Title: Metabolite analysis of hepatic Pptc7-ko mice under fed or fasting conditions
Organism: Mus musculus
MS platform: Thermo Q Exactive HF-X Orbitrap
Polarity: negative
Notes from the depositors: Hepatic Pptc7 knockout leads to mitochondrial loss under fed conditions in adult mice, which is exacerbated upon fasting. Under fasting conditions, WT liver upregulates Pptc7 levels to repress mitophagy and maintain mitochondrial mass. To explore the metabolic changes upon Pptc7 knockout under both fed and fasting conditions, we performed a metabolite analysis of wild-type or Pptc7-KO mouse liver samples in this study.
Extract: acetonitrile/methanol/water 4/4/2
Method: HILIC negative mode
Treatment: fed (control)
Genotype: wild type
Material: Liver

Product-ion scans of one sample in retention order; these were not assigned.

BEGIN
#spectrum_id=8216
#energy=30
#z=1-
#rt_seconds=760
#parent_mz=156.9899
         质荷比       相对强度 %
      59.013          100
END

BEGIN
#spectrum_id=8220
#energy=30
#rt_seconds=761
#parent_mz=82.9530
         质荷比       相对强度 %
      66.958            3
      82.953          100
END

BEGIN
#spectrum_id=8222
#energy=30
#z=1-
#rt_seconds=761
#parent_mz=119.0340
         质荷比       相对强度 %
      50.925           81
      56.237           84
      58.554           90
      59.791           97
      60.707           73
      62.466           79
      74.421           80
      85.895          100
END

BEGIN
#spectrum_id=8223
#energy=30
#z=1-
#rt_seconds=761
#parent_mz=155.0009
         质荷比       相对强度 %
      59.013          100
     136.936            4
END

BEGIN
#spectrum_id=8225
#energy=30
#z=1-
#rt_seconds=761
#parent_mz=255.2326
         质荷比       相对强度 %
     154.947           14
     172.957           16
     176.929            1
     194.939            2
     255.233          100
END

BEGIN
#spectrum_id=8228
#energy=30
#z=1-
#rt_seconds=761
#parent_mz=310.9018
         质荷比       相对强度 %
     274.881          100
     292.891           56
END

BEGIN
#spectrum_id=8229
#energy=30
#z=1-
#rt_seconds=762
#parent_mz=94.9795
         质荷比       相对强度 %
      76.969          100
      94.980           27
END

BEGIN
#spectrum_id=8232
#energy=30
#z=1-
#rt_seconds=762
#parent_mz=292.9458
         质荷比       相对强度 %
     232.924           21
     274.881          100
END

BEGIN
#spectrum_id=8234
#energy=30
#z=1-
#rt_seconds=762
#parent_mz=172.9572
         质荷比       相对强度 %
     154.946          100
     172.957           13
END

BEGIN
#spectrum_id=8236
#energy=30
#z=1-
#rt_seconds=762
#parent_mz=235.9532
         质荷比       相对强度 %
      61.987          100
     217.910            6
END

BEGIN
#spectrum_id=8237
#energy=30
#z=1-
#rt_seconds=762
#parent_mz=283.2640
         质荷比       相对强度 %
     200.954            1
     201.025            1
     283.264          100
END

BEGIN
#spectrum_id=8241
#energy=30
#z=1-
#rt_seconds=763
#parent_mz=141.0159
         质荷比       相对强度 %
      59.013          100
      85.887            4
     100.016            4
     101.072            5
END

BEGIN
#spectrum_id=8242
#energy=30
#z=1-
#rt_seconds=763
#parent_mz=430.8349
         质荷比       相对强度 %
     412.825          100
END

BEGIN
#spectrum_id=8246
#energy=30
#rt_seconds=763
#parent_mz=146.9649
         质荷比       相对强度 %
      61.987          100
END

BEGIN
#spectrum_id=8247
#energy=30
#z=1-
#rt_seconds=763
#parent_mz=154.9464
         质荷比       相对强度 %
      59.013          100
     154.946           38
END

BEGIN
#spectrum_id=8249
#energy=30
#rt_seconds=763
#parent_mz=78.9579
         质荷比       相对强度 %
      78.913            1
      78.918            1
      78.958          100
      79.002            1
END

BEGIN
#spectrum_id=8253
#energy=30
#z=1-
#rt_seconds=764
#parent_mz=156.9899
         质荷比       相对强度 %
      59.013          100
END

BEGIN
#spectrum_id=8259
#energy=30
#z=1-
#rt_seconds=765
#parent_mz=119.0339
         质荷比       相对强度 %
      58.908           84
      61.987          100
      67.953           90
      82.064           84
END

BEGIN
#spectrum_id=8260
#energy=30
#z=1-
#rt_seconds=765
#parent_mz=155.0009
         质荷比       相对强度 %
      59.013          100
     136.936            4
END

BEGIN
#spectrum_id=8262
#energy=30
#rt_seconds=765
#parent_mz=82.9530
         质荷比       相对强度 %
      66.958            4
      82.953          100
END

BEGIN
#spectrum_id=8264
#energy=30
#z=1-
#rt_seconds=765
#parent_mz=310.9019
         质荷比       相对强度 %
     274.881          100
     292.891           55
END

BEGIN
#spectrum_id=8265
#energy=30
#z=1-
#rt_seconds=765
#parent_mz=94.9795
         质荷比       相对强度 %
      76.969          100
      94.980           27
END

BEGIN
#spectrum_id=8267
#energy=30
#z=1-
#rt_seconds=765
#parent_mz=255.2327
         质荷比       相对强度 %
     154.947           14
     172.957           14
     176.928            1
     194.939            2
     236.910            1
     255.233          100
END

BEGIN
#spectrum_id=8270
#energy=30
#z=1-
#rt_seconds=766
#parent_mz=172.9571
         质荷比       相对强度 %
     154.946          100
     172.957           13
END

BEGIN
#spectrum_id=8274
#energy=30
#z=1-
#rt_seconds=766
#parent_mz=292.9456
         质荷比       相对强度 %
     232.924           22
     274.881          100
END

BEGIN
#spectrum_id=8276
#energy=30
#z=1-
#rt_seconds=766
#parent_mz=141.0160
         质荷比       相对强度 %
      51.113            4
      59.013          100
      79.156            4
     123.800            4
END

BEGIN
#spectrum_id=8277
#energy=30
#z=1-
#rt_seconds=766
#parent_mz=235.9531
         质荷比       相对强度 %
      61.987          100
     217.909            6
END

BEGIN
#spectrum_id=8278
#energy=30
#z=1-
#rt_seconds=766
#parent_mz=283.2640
         质荷比       相对强度 %
     200.954            1
     201.025            1
     283.264          100
END

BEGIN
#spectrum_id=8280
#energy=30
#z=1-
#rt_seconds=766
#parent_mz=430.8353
         质荷比       相对强度 %
     412.825          100
END

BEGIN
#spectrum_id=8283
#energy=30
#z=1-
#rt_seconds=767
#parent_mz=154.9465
         质荷比       相对强度 %
      59.013          100
     154.946           36
END

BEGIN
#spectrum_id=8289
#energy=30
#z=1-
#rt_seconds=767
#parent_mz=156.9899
         质荷比       相对强度 %
      59.013          100
END

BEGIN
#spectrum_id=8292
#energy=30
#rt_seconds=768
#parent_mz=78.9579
         质荷比       相对强度 %
      78.913            1
      78.918            1
      78.958          100
END

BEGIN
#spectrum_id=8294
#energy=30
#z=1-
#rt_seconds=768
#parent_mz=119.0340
         质荷比       相对强度 %
      54.985           61
      59.959           54
      61.987          100
      76.965           56
     102.881           50
END

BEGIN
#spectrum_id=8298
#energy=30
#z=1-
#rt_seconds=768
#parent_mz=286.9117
         质荷比       相对强度 %
     232.924          100
END

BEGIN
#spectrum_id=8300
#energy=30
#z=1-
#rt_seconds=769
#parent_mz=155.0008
         质荷比       相对强度 %
      59.013          100
     136.936            4
END

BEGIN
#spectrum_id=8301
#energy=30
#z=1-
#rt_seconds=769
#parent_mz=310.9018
         质荷比       相对强度 %
     274.881          100
     292.891           56
END

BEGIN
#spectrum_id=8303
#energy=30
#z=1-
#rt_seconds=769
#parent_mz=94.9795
         质荷比       相对强度 %
      76.969          100
      94.980           29
END

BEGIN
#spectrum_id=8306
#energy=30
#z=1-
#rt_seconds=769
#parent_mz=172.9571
         质荷比       相对强度 %
     154.946          100
     172.957           13
END

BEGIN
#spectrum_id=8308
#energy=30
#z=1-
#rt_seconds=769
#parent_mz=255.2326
         质荷比       相对强度 %
     154.946           16
     172.957           17
     176.928            1
     194.939            2
     255.233          100
END

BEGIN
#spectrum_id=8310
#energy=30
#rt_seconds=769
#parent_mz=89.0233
         质荷比       相对强度 %
      71.013            3
      87.008            2
      89.023          100
END
